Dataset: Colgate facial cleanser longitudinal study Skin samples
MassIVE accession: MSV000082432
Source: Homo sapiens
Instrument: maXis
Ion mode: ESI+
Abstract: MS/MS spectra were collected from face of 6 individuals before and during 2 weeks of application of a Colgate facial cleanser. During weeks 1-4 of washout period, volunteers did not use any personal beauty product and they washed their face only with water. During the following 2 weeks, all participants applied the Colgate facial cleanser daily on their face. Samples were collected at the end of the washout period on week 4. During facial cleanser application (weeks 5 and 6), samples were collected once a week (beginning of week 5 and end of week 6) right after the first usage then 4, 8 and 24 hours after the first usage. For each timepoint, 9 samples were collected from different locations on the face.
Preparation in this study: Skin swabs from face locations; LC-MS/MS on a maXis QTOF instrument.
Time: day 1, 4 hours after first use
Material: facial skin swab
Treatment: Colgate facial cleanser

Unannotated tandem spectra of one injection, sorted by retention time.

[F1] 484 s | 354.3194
111.121 26
113.022 25
131.089 28
132.093 32
147.079 24
169.158 22
171.142 24
173.988 24
235.135 22
307.270 48
313.288 30
314.298 22
331.304 82
354.318 100

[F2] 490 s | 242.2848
99.047 20
110.021 14
167.063 20
209.189 15
242.281 100

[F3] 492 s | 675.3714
117.090 7
175.130 4
234.179 1
283.175 1
291.123 1
419.237 1
431.284 1
555.423 7
556.434 3
595.411 1
655.417 2
673.463 7
673.517 2
675.373 100

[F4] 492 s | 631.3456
175.125 2
223.065 2
238.150 2
251.192 2
284.158 2
353.232 2
371.101 3
373.096 2
377.266 2
511.398 7
512.403 4
629.407 6
629.480 3
631.346 100

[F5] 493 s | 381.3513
99.116 17
105.068 11
126.037 9
133.100 18
157.120 9
159.118 20
207.214 10
259.234 12
261.252 11
324.323 10
365.219 21
379.268 10
379.358 9
381.346 100

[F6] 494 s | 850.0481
165.093 5
299.249 6
322.924 6
327.984 7
579.404 8
655.974 6
675.971 7
749.528 6
750.552 6
805.513 5
807.999 100
809.006 12
847.581 15
850.043 46

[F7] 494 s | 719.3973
110.064 2
237.105 2
281.264 2
283.109 2
293.207 3
337.102 2
357.337 2
503.321 2
533.393 2
599.446 11
600.455 2
643.479 2
717.490 6
719.397 100

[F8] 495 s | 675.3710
117.088 6
194.170 2
208.100 2
221.153 3
239.089 4
267.169 3
307.257 3
313.271 2
382.282 2
419.236 5
555.422 10
556.423 2
673.474 5
675.372 100

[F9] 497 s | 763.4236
147.078 3
167.110 3
173.114 3
173.141 3
226.150 4
239.085 4
337.184 3
377.233 3
437.384 3
573.413 3
643.471 5
644.471 7
761.519 4
763.423 100

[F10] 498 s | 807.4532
139.109 3
157.089 3
239.080 4
269.244 3
351.180 3
443.261 5
451.336 3
455.291 4
687.497 7
707.529 3
804.503 3
804.560 5
805.563 10
807.451 100

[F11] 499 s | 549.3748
89.063 8
225.105 8
227.128 6
233.080 7
237.107 7
239.126 15
240.126 7
292.124 14
295.156 10
311.247 8
349.338 7
351.189 7
547.376 15
549.371 100

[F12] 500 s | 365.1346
95.084 71
109.096 60
111.082 67
164.073 65
239.120 51
275.201 80
293.141 65
305.247 56
321.284 100
339.310 83
348.220 45
349.196 72
363.169 45
363.363 59

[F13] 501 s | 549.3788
128.078 29
129.050 23
135.123 34
173.105 24
175.131 23
209.117 43
263.238 32
298.350 32
307.256 43
320.196 33
344.188 27
383.742 25
547.395 100
547.455 39

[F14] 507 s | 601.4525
247.213 6
271.178 7
273.187 100
274.196 10
291.196 8
311.257 12
312.259 7
313.276 9
347.233 9
361.192 7
583.449 22
584.440 24
585.435 7
599.437 9

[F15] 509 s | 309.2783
95.089 18
97.097 30
107.085 25
136.098 19
179.173 38
189.158 26
222.230 23
245.229 54
246.228 24
263.125 19
263.241 100
264.252 20
268.060 25
307.174 28

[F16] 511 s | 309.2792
97.103 43
149.136 33
151.150 27
161.129 23
165.165 39
166.170 21
181.157 26
195.048 27
213.191 23
241.218 24
263.242 100
307.192 44
307.261 22
309.282 55

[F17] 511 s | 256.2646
83.086 72
111.078 41
123.116 46
157.129 60
173.087 52
179.174 64
191.178 54
223.207 42
229.213 76
234.007 41
240.227 34
256.261 100

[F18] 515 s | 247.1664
101.947 13
124.086 100
125.088 22
161.103 15
177.084 9
206.137 10
247.163 77

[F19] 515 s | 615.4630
211.147 9
259.174 25
259.211 15
273.188 15
287.202 100
288.203 30
299.263 10
301.215 9
311.258 33
333.170 9
361.239 18
597.455 47
598.463 31
613.444 9

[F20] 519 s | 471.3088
137.097 7
171.104 10
243.162 5
245.046 4
247.184 6
269.248 7
329.171 4
398.328 4
433.377 5
468.360 4
469.259 6
469.343 7
469.382 18
471.308 100

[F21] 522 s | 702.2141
223.067 32
285.007 41
286.007 28
297.080 28
299.056 36
355.071 72
356.066 33
371.098 100
372.102 60
429.095 28
445.122 49
664.077 43
699.484 30
700.457 30

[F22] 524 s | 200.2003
95.052 13
123.087 22
200.203 100

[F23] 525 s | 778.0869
87.044 12
117.092 21
171.136 13
175.133 12
233.178 14
243.934 9
245.940 8
281.242 11
445.284 9
693.989 100
694.993 15
736.050 38
775.539 16
778.089 36

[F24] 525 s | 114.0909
113.069 56
114.093 100
114.196 5
114.268 8

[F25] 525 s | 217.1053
158.154 11
176.970 9
200.115 6
217.106 100

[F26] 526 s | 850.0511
248.916 7
250.921 5
319.928 7
391.925 5
451.955 7
543.973 5
563.976 6
655.984 6
675.986 15
695.996 6
808.000 100
808.990 24
847.633 9
850.053 55

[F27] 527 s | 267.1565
127.119 12
151.142 12
168.108 11
169.050 9
181.116 12
207.102 12
209.121 12
251.129 14
265.112 12
267.156 100

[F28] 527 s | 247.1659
97.065 14
124.003 13
124.086 100
160.035 9
191.107 13
207.140 3
247.168 63

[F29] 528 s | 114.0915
113.068 14
114.091 100
114.222 4
114.377 3

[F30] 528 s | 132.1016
87.098 22
132.101 100

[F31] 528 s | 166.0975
124.090 24
143.993 13
149.079 13
166.099 100

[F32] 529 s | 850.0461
175.988 3
246.917 3
297.931 3
299.931 4
523.974 4
543.965 7
563.967 6
583.974 4
655.966 5
675.984 16
808.002 100
808.998 12
847.604 4
850.053 42

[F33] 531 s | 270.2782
121.066 55
154.129 100
220.019 33
233.158 81
235.134 75
251.168 58
253.212 94

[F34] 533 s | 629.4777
175.129 9
189.122 8
273.188 67
274.192 19
301.219 100
302.225 24
311.259 43
313.270 9
339.280 16
347.223 12
375.252 18
611.468 68
612.464 10
629.479 19

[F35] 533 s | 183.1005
140.076 30
177.953 100

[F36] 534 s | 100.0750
83.081 16
100.074 100

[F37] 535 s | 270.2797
93.071 89
113.056 100
121.098 77
189.163 64
191.146 62
193.154 61
247.069 88

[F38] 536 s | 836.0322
118.096 11
207.084 11
236.960 12
283.265 22
429.943 13
445.329 12
543.966 14
563.967 15
583.426 12
591.467 12
675.986 12
808.017 50
808.993 13
836.025 100

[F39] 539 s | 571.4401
87.043 17
88.052 10
273.185 83
274.188 17
281.245 100
282.258 11
301.218 10
309.281 14
315.203 10
317.216 54
318.221 11
319.212 11
343.079 10
571.439 31

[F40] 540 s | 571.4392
87.042 10
95.089 12
171.139 8
189.163 9
263.196 11
273.186 67
274.185 10
281.248 65
282.240 9
311.273 10
313.273 12
317.213 100
569.427 10
571.440 23

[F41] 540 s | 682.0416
117.092 20
124.120 10
152.998 10
175.126 12
261.910 11
295.257 10
343.955 9
344.216 13
353.911 13
445.919 14
597.950 100
599.947 22
639.988 13
682.049 15

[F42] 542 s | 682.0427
117.092 50
117.144 16
157.122 20
175.132 43
233.172 23
241.217 26
383.966 17
465.951 18
582.925 16
587.507 15
597.948 100
598.956 18
599.942 46
640.002 29

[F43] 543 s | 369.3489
95.085 56
109.103 100
112.123 67
117.089 44
185.142 66
189.167 71
205.201 69
227.187 47
259.241 55
284.302 75
334.208 43
350.336 42
355.069 84
367.334 82

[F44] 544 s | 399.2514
95.084 28
117.091 25
121.096 23
125.098 35
149.131 22
153.089 23
173.136 20
204.155 35
209.159 26
299.162 100
300.159 30
361.270 23
363.278 26
383.135 23

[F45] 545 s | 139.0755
139.074 100

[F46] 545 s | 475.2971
99.117 12
185.160 12
251.049 41
252.056 12
297.285 10
307.113 47
308.115 22
363.170 80
364.172 33
419.241 100
420.239 32
473.273 14
473.317 13
473.407 12

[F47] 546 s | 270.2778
100.088 16
109.103 24
118.116 27
137.138 18
167.104 16
205.157 16
213.150 17
219.218 17
229.224 20
251.163 15
251.200 14
252.265 17
253.140 17
270.275 100

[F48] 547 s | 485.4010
91.052 14
93.070 16
111.077 36
121.099 36
124.090 22
137.035 19
173.093 14
189.163 22
231.103 15
271.176 100
273.176 23
277.178 20
288.239 19
485.404 97

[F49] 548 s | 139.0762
110.072 20
139.076 100

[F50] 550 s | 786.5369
87.042 10
124.087 100
125.087 17
383.147 8
439.211 20
440.202 8
495.266 26
551.328 16
607.386 23
663.448 74
664.460 47
783.559 31
784.572 15
786.528 29

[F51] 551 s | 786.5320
123.092 8
124.087 100
125.089 20
269.246 8
327.075 17
439.205 20
495.270 19
496.263 12
551.327 24
607.391 17
663.447 48
664.446 27
783.544 10
786.539 10

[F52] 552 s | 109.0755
84.513 4
98.947 23
109.076 100

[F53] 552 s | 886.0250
101.094 12
115.077 11
175.138 12
191.132 9
203.124 10
221.154 13
253.212 13
264.953 12
270.249 10
335.911 15
413.370 15
843.986 100
844.993 24
883.676 22

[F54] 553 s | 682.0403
157.124 34
175.131 46
227.201 20
233.174 22
244.232 22
291.215 20
353.906 22
365.154 28
495.271 29
597.950 100
599.940 26
607.385 27
639.979 41
663.454 48

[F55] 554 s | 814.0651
99.079 38
117.091 32
123.115 32
200.118 32
233.179 35
261.129 37
299.068 37
300.205 44
368.959 37
373.083 32
505.094 37
729.965 100
772.022 86
773.016 35

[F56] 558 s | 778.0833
157.123 6
233.174 5
267.231 7
268.234 5
449.958 9
541.960 7
561.973 18
562.964 6
693.987 100
694.994 17
696.011 6
736.036 38
737.038 10
778.084 61

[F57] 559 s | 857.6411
87.042 8
118.093 7
123.083 7
136.126 8
157.125 8
175.132 16
204.135 7
233.178 20
282.237 7
291.217 7
337.316 6
853.674 11
854.667 9
857.630 100

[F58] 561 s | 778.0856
175.132 4
227.198 5
317.946 6
409.946 4
429.947 5
449.958 7
541.974 6
561.973 8
693.993 100
694.985 13
695.996 5
736.038 38
737.049 11
778.088 55

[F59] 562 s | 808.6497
117.092 8
173.161 7
204.130 8
233.127 8
241.110 8
253.215 8
255.230 17
281.248 85
282.246 9
283.266 9
335.189 8
747.608 8
791.606 9
808.642 100

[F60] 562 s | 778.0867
157.131 4
227.202 8
241.216 5
409.946 5
429.948 4
449.954 5
541.968 5
561.970 11
693.991 100
694.996 23
696.000 4
736.037 45
737.053 7
778.085 59
